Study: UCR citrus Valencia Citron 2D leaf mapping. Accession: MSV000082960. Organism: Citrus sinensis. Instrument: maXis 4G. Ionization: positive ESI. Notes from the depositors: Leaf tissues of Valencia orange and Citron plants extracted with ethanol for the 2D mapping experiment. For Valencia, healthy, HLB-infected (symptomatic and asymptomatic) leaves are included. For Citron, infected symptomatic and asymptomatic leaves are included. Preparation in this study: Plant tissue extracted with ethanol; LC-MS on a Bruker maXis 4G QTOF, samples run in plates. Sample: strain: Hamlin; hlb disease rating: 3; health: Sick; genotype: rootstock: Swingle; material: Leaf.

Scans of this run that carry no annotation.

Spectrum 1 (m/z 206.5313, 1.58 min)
(95.046,10) (99.082,12) (105.031,100) (106.037,15) (116.980,10) (124.990,11) (151.977,18) (159.115,33) (166.955,10) (171.056,16) (177.011,14) (177.134,16) (178.083,12) (184.969,34) (185.968,14) (187.076,16) (187.977,12) (197.071,16)

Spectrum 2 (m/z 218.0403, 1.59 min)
(77.038,14) (95.047,9) (105.014,7) (105.034,100) (106.036,8) (114.970,6) (131.007,6) (132.978,10) (134.949,7) (153.044,7) (182.050,11) (187.020,8) (193.003,7) (194.948,7) (195.048,8) (205.051,18) (206.981,7) (207.045,12)

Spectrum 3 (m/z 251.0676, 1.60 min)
(85.031,6) (105.038,10) (123.114,6) (135.074,6) (147.079,6) (161.051,6) (186.054,10) (203.933,6) (209.039,8) (210.993,6) (219.013,6) (226.959,6) (229.060,7) (231.056,7) (234.952,31) (239.086,19) (241.131,6) (251.064,100)

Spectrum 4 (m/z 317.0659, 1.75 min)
(109.062,17) (126.983,18) (147.025,10) (149.060,100) (150.065,12) (154.088,17) (158.996,11) (177.051,14) (213.107,15) (254.002,9) (269.107,10) (283.093,11) (285.049,11) (295.074,10) (306.070,14) (314.678,10) (315.090,10) (317.066,34)

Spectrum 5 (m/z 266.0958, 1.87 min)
(102.055,13) (130.050,100) (135.079,11) (143.005,11) (143.087,12) (148.061,69) (162.055,23) (165.028,14) (173.131,11) (182.028,10) (218.054,10) (223.008,12) (223.922,11) (239.015,14) (241.012,10) (249.081,10) (255.053,11) (266.096,39)

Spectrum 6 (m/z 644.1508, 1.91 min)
(177.056,53) (355.084,66) (435.065,38) (451.101,40) (459.064,62) (467.091,39) (469.079,36) (471.067,58) (487.053,58) (489.049,40) (509.111,51) (527.116,65) (527.155,43) (539.115,50) (611.143,42) (625.184,50) (629.168,100) (630.148,42)

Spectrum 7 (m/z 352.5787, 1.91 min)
(130.086,17) (177.015,15) (177.053,32) (212.141,14) (224.035,19) (237.024,25) (237.046,15) (239.041,15) (245.040,15) (258.049,19) (266.012,11) (281.047,31) (290.047,21) (331.054,28) (331.975,14) (332.065,100) (333.068,16) (349.065,23)

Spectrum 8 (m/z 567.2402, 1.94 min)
(202.096,2) (259.119,19) (260.116,3) (277.128,2) (284.120,4) (301.145,4) (302.123,11) (303.125,4) (337.105,27) (338.113,4) (379.162,4) (421.168,4) (422.194,2) (439.182,13) (481.205,43) (482.210,9) (564.165,4) (567.241,100)

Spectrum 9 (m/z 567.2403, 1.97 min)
(109.063,14) (177.054,12) (221.130,10) (227.164,12) (229.077,10) (231.089,11) (243.102,13) (259.124,38) (260.099,19) (278.132,11) (302.122,15) (337.105,89) (357.178,13) (411.188,11) (439.174,13) (481.195,39) (482.202,14) (567.241,100)

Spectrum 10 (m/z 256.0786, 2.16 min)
(98.977,15) (119.084,33) (130.999,23) (147.113,35) (158.997,30) (177.004,20) (189.127,18) (191.021,18) (202.984,24) (207.137,100) (209.030,15) (227.072,20) (229.054,24) (243.061,24) (244.996,48) (247.073,20) (252.949,17) (256.076,72)

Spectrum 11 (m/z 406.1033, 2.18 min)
(85.027,11) (133.977,12) (177.054,15) (186.093,15) (219.012,13) (245.112,18) (259.092,14) (268.135,15) (269.056,12) (270.021,12) (300.876,11) (303.086,28) (333.091,18) (342.080,21) (359.043,15) (377.052,32) (394.034,17) (406.108,100)

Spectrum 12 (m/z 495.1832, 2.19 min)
(89.981,25) (123.111,25) (137.094,25) (175.143,40) (189.039,26) (229.120,25) (231.094,30) (245.067,28) (245.177,25) (249.064,26) (267.093,32) (273.020,26) (289.052,100) (324.969,24) (357.194,28) (438.110,24) (451.170,28) (459.117,26)

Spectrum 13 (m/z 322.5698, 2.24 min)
(85.028,29) (91.036,19) (156.029,22) (173.992,24) (180.021,26) (182.024,25) (182.082,22) (229.055,22) (245.040,25) (254.043,30) (257.118,20) (295.061,28) (302.056,40) (311.063,62) (312.066,25) (313.079,38) (314.070,28) (320.062,100)

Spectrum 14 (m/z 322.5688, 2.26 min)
(110.976,8) (157.012,9) (194.025,10) (207.016,12) (215.025,9) (230.035,21) (231.015,11) (252.147,13) (254.044,14) (281.079,45) (285.047,11) (287.041,9) (295.067,10) (310.888,10) (310.932,10) (311.061,55) (313.069,31) (320.064,100)

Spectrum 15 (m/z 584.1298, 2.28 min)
(283.059,14) (313.069,25) (314.070,17) (353.105,8) (367.085,7) (387.040,18) (405.050,21) (415.105,9) (433.117,18) (435.110,6) (437.087,12) (455.095,25) (489.065,17) (501.068,8) (565.156,7) (566.165,7) (581.163,13) (584.129,100)

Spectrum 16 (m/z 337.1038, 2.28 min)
(151.036,6) (157.012,6) (201.054,6) (207.074,7) (213.041,8) (214.996,6) (215.030,7) (229.078,6) (232.096,6) (254.042,8) (277.082,7) (287.131,9) (312.058,7) (317.110,7) (317.147,6) (329.115,7) (335.115,7) (337.108,100)

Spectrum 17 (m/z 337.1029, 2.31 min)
(89.026,5) (108.082,5) (150.037,6) (163.060,6) (165.064,6) (203.067,6) (205.988,6) (207.065,10) (210.092,7) (230.059,6) (230.950,5) (243.091,5) (255.065,6) (265.058,5) (267.012,6) (314.100,5) (317.142,6) (337.104,100)

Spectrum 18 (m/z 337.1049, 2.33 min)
(86.031,4) (127.036,5) (177.058,8) (189.931,5) (206.105,5) (219.008,4) (221.032,6) (222.080,5) (258.741,6) (283.120,4) (289.105,4) (313.925,6) (317.113,8) (335.064,5) (335.157,5) (335.185,5) (335.229,5) (337.106,100)

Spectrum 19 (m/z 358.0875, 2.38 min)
(112.989,6) (161.010,5) (177.007,5) (182.069,4) (184.943,5) (203.005,4) (219.018,13) (237.033,10) (237.072,4) (273.020,4) (287.053,100) (288.062,10) (291.034,6) (317.061,19) (326.062,27) (327.068,5) (335.069,35) (356.085,5)

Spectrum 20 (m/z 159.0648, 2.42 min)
(78.997,4) (96.085,4) (106.991,4) (113.956,3) (115.073,3) (116.975,4) (117.056,9) (124.981,3) (125.001,16) (127.997,4) (128.950,3) (134.990,4) (140.001,2) (141.957,3) (147.032,11) (152.998,3) (156.037,6) (159.063,100)

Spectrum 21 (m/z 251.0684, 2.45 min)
(122.104,14) (143.028,14) (145.015,9) (170.064,12) (180.926,11) (194.977,14) (198.903,9) (220.999,10) (229.075,27) (231.040,10) (234.937,26) (235.949,9) (238.081,27) (243.096,18) (244.994,11) (245.037,10) (247.809,17) (251.067,100)

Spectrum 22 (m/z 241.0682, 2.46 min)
(84.962,12) (85.029,12) (85.043,16) (121.030,15) (131.047,22) (145.045,16) (158.000,12) (160.988,17) (165.029,14) (173.075,18) (181.045,42) (197.015,12) (207.057,13) (209.010,24) (220.030,12) (227.022,41) (229.038,53) (241.071,100)

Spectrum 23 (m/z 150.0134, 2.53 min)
(87.043,11) (105.034,9) (120.980,5) (125.000,12) (126.971,13) (128.017,21) (132.004,30) (134.984,12) (150.012,100)

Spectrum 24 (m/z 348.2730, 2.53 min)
(83.054,10) (108.079,9) (109.099,14) (153.017,15) (171.029,9) (220.942,9) (251.067,11) (273.074,37) (295.360,10) (299.057,9) (319.077,17) (319.871,9) (328.028,9) (328.084,15) (339.149,9) (346.118,10) (346.147,10) (348.270,100)

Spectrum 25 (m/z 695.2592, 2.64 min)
(263.095,15) (281.105,49) (299.117,100) (317.129,46) (367.107,31) (371.134,11) (385.113,19) (388.050,26) (403.125,24) (471.127,25) (487.237,13) (489.130,12) (505.250,28) (506.251,11) (523.267,28) (591.248,29) (693.283,11) (695.254,35)

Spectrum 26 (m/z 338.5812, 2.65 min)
(200.053,13) (203.015,13) (225.097,13) (229.087,17) (245.036,16) (247.051,19) (249.080,16) (259.074,21) (261.113,12) (270.093,21) (271.062,100) (272.066,31) (273.028,12) (273.061,20) (288.995,13) (309.062,27) (318.071,32) (329.049,16)

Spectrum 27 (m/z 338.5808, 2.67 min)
(151.010,14) (161.068,16) (176.981,12) (203.025,24) (204.024,11) (209.024,17) (237.025,12) (239.094,16) (270.315,12) (271.035,22) (271.060,100) (271.767,11) (272.066,38) (311.145,13) (319.161,13) (327.027,17) (328.819,11) (331.086,14)

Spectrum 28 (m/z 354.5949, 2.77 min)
(143.000,21) (153.017,65) (177.054,40) (179.036,16) (185.008,12) (203.025,17) (237.028,35) (260.995,13) (271.016,12) (287.053,11) (301.066,13) (303.087,93) (304.093,14) (325.071,49) (326.094,17) (334.080,63) (342.976,12) (343.085,100)

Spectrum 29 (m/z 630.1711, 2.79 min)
(85.029,16) (129.053,12) (147.065,10) (153.020,17) (177.053,16) (301.071,13) (303.085,100) (304.091,12) (331.100,11) (377.056,15) (395.065,11) (431.127,11) (449.144,29) (465.139,14) (476.115,27) (477.121,7) (611.199,13) (630.170,63)

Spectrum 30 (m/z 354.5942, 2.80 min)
(85.029,25) (112.992,25) (135.066,14) (145.037,14) (195.072,14) (200.990,24) (214.042,15) (219.024,17) (257.046,22) (258.049,22) (273.021,15) (286.046,24) (301.070,100) (302.077,20) (324.067,31) (343.075,19) (346.026,17) (349.055,15)

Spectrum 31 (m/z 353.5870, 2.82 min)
(120.080,7) (167.069,8) (176.985,10) (203.022,12) (219.021,8) (229.054,12) (235.130,7) (239.062,8) (286.046,15) (287.045,10) (301.069,100) (302.076,13) (303.021,8) (333.076,14) (334.083,8) (335.076,12) (343.127,10) (346.862,8)

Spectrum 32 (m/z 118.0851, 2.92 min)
(115.005,5) (118.086,100)

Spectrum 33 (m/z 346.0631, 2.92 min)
(124.993,26) (125.060,23) (149.057,29) (175.036,22) (182.995,25) (185.079,33) (205.118,22) (219.022,23) (223.128,29) (245.121,26) (274.041,22) (297.103,24) (301.039,19) (315.047,18) (324.064,63) (333.065,36) (344.252,20) (346.063,100)

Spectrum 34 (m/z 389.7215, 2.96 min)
(128.156,7) (130.062,9) (175.033,8) (186.086,8) (249.134,7) (275.132,8) (277.080,9) (340.707,9) (349.141,17) (354.207,8) (361.065,7) (365.082,8) (367.094,9) (370.004,8) (375.727,31) (376.228,14) (381.220,8) (389.721,100)

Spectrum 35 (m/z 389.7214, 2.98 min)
(85.028,9) (149.025,12) (174.998,13) (207.065,17) (208.069,10) (239.044,9) (264.090,11) (267.136,10) (303.088,11) (329.116,12) (340.208,11) (354.201,19) (365.732,10) (375.725,15) (376.235,11) (381.203,9) (387.227,10) (389.724,100)

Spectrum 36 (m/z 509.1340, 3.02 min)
(175.039,19) (191.082,45) (207.064,73) (216.081,14) (251.068,29) (263.104,12) (263.134,13) (269.078,17) (281.078,40) (299.090,30) (307.127,13) (337.108,13) (395.063,17) (433.175,16) (451.162,14) (494.178,100) (495.178,16) (509.133,56)

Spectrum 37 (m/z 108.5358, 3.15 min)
(87.003,100) (96.008,30) (98.016,25) (99.015,15)

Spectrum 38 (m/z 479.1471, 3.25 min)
(121.062,9) (123.037,11) (147.046,10) (147.136,11) (175.148,9) (216.070,9) (229.157,11) (251.064,100) (251.126,14) (252.071,14) (269.065,9) (285.062,16) (285.180,10) (318.098,55) (372.111,9) (401.801,11) (428.707,10) (453.656,12)

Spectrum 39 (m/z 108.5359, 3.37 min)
(77.495,12) (87.001,11) (96.010,25) (98.511,100)

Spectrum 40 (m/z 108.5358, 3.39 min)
(87.005,60) (88.024,25) (95.984,25) (96.007,100) (97.012,37) (101.943,26) (105.014,37)

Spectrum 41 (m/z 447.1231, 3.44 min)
(85.028,11) (103.036,8) (129.053,11) (153.020,12) (157.019,12) (176.038,12) (260.089,8) (287.097,9) (289.045,10) (303.088,13) (314.143,13) (322.152,11) (335.068,11) (335.128,8) (395.063,14) (420.064,8) (434.009,9) (447.120,100)

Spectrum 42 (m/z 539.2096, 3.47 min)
(127.037,3) (229.085,3) (259.092,3) (281.075,14) (282.080,3) (299.077,3) (311.112,4) (435.165,9) (436.166,3) (437.139,3) (453.173,60) (454.179,11) (455.147,3) (480.540,3) (483.792,3) (498.492,7) (537.209,3) (539.208,100)

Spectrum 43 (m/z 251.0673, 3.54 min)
(84.963,6) (85.100,9) (121.065,8) (123.038,6) (137.059,6) (163.076,7) (179.063,9) (189.014,10) (189.129,7) (219.062,5) (227.055,10) (228.045,6) (229.082,11) (229.994,6) (231.070,9) (239.909,6) (248.952,13) (251.067,100)

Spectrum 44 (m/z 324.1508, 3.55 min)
(123.109,30) (158.998,25) (177.011,24) (177.053,30) (184.974,21) (199.065,27) (202.986,27) (219.021,23) (253.132,21) (271.093,32) (281.084,23) (282.088,36) (297.108,45) (299.090,40) (300.142,73) (306.140,100) (314.145,37) (315.147,74)

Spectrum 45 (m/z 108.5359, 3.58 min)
(86.006,38) (87.003,100) (95.010,24) (98.011,31) (104.020,45)

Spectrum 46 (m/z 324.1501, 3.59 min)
(152.108,17) (159.001,21) (183.081,22) (196.064,18) (203.134,18) (209.126,30) (237.070,17) (271.098,23) (272.138,22) (279.124,22) (281.078,100) (282.075,35) (293.151,33) (299.090,26) (300.145,30) (315.142,17) (316.152,41) (324.153,35)

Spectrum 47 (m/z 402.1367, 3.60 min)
(105.033,16) (161.016,17) (217.059,13) (226.069,35) (235.073,38) (269.084,100) (278.094,35) (287.035,15) (298.087,34) (299.094,15) (307.092,13) (311.099,21) (320.104,27) (323.064,14) (350.114,69) (353.164,17) (359.117,11) (367.110,12)

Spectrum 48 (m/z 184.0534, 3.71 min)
(97.969,16) (106.005,13) (113.960,15) (119.961,13) (125.983,9) (133.979,19) (134.977,11) (139.980,9) (142.049,20) (143.990,11) (159.968,100) (161.037,11) (170.042,77) (172.965,21) (173.050,12) (178.052,12) (179.045,52) (179.978,10)

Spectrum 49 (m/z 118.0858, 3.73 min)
(118.087,100)

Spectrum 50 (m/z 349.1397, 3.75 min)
(120.081,8) (131.044,9) (161.097,8) (173.011,5) (181.029,6) (194.122,8) (195.066,6) (207.068,10) (217.035,7) (261.928,10) (277.943,6) (279.102,6) (302.118,7) (310.841,7) (319.114,9) (338.191,8) (345.238,8) (349.142,100)

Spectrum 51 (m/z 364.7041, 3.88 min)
(86.095,100) (136.075,17) (156.064,6) (169.107,7) (175.001,7) (195.117,7) (202.077,8) (224.103,9) (242.109,19) (249.164,11) (273.145,8) (280.133,7) (285.074,8) (329.193,8) (339.184,8) (341.116,7) (355.170,7) (363.000,7)

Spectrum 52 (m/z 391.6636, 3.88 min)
(86.097,9) (136.078,8) (176.038,6) (205.078,7) (243.108,5) (282.081,7) (305.062,7) (312.115,8) (322.148,7) (324.153,6) (353.138,6) (369.154,13) (376.655,8) (382.167,9) (382.658,23) (383.156,18) (384.126,6) (391.662,100)

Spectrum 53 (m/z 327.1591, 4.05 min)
(125.056,8) (155.087,9) (177.045,8) (200.074,8) (213.053,9) (225.095,9) (226.067,7) (239.070,24) (253.091,10) (255.077,10) (259.094,8) (267.058,7) (271.094,26) (295.054,11) (297.111,13) (299.054,15) (307.127,8) (327.163,100)

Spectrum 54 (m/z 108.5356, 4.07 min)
(92.049,8) (96.010,19) (96.699,8) (97.512,10) (98.513,100)

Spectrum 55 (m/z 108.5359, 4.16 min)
(95.030,14) (95.506,11) (96.009,25) (97.007,9) (98.513,100)

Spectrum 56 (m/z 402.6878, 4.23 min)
(97.026,6) (130.063,11) (155.068,6) (174.029,6) (185.017,6) (230.926,5) (277.105,6) (283.904,7) (288.010,7) (318.150,6) (337.001,6) (340.098,6) (369.372,9) (370.133,7) (376.852,6) (389.688,6) (401.183,6) (402.687,100)

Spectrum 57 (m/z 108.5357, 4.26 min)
(77.999,58) (87.009,68) (88.954,21) (96.009,100) (103.963,28)

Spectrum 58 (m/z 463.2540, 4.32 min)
(95.085,4) (119.083,4) (127.038,8) (151.077,4) (161.132,14) (173.119,5) (179.143,14) (197.154,9) (225.149,4) (237.147,5) (287.164,5) (305.175,26) (323.186,54) (324.186,7) (341.197,100) (342.201,20) (359.207,21) (360.211,4)

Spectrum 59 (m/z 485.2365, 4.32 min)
(203.086,2) (259.095,3) (267.125,3) (285.139,2) (313.135,3) (339.180,5) (355.160,3) (361.340,2) (381.194,10) (382.186,2) (399.200,73) (400.199,12) (401.200,5) (426.953,2) (428.848,3) (446.862,2) (464.868,2) (485.235,100)

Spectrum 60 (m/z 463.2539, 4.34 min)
(81.069,4) (109.029,3) (119.086,6) (127.038,10) (151.074,6) (161.132,12) (179.144,13) (197.154,10) (209.156,4) (237.147,7) (287.162,5) (305.173,30) (323.185,63) (324.185,8) (341.195,100) (342.198,24) (359.204,11) (360.210,3)

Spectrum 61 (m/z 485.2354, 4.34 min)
(81.028,2) (197.152,3) (223.082,2) (246.066,3) (286.140,2) (314.098,2) (314.857,2) (325.123,4) (339.181,3) (368.890,3) (381.188,5) (382.190,4) (399.130,3) (399.200,65) (400.204,26) (401.204,3) (483.240,3) (485.236,100)

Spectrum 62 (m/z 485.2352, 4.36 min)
(121.103,11) (237.061,11) (259.098,19) (272.978,12) (320.896,11) (342.202,14) (359.873,27) (368.870,14) (369.097,10) (380.859,11) (399.198,70) (400.205,17) (428.844,10) (451.481,10) (456.414,11) (464.872,14) (482.236,17) (485.233,100)

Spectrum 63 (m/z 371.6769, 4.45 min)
(145.107,4) (216.966,5) (250.119,4) (271.058,5) (274.045,5) (275.732,5) (278.132,5) (317.817,8) (318.105,5) (326.087,5) (327.156,11) (329.169,5) (331.047,6) (341.161,5) (343.073,7) (349.664,15) (362.671,7) (371.677,100)

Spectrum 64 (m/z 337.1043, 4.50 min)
(95.083,9) (161.057,6) (176.984,8) (229.087,7) (268.102,8) (282.100,9) (288.085,11) (294.914,22) (307.056,8) (308.908,11) (310.978,10) (312.934,24) (315.107,10) (324.102,14) (328.409,7) (332.936,8) (333.898,13) (337.108,100)

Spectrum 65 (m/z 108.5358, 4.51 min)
(86.008,31) (87.002,92) (96.008,100)

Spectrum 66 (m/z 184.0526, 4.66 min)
(106.962,12) (125.043,17) (127.109,11) (133.979,13) (138.966,13) (141.957,22) (142.972,14) (143.022,19) (144.137,17) (152.032,16) (159.971,100) (161.036,27) (167.106,15) (170.043,65) (172.965,18) (177.979,41) (179.047,23) (180.003,13)

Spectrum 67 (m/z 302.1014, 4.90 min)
(113.054,8) (145.036,6) (218.111,8) (226.053,9) (230.085,11) (244.063,27) (266.959,9) (272.054,11) (275.039,8) (277.937,6) (285.974,7) (286.074,9) (287.000,7) (287.077,40) (288.088,16) (288.971,7) (300.291,7) (302.106,100)

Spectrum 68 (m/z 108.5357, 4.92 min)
(77.997,41) (87.002,70) (96.009,100) (99.012,39)

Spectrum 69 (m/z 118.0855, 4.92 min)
(78.984,8) (106.495,11) (118.085,100)

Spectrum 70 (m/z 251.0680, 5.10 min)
(74.933,6) (121.101,9) (159.065,6) (183.064,6) (185.060,5) (191.942,11) (207.113,6) (210.087,5) (211.156,8) (216.940,8) (219.013,9) (229.092,8) (234.943,15) (238.964,5) (248.008,10) (248.936,5) (249.074,8) (251.070,100)

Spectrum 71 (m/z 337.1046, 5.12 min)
(90.101,8) (123.115,5) (162.059,6) (163.028,6) (201.040,6) (231.205,8) (238.948,7) (258.896,6) (277.062,6) (279.887,6) (294.920,21) (295.912,5) (305.061,9) (310.930,8) (312.909,15) (317.933,8) (320.887,5) (337.108,100)

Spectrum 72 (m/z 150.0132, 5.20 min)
(98.980,13) (99.004,6) (132.005,25) (146.029,11) (150.013,100)

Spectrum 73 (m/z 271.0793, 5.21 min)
(162.066,25) (166.019,25) (198.011,26) (204.019,58) (213.022,24) (218.265,26) (221.053,27) (223.038,25) (225.035,27) (232.969,27) (233.042,100) (236.016,42) (242.045,60) (249.075,26) (251.040,53) (252.060,35) (260.079,29) (262.059,24)

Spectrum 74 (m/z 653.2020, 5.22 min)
(387.101,2) (395.076,11) (396.078,4) (401.072,3) (410.093,4) (425.120,100) (426.121,15) (427.129,5) (443.112,3) (466.139,3) (536.151,3)
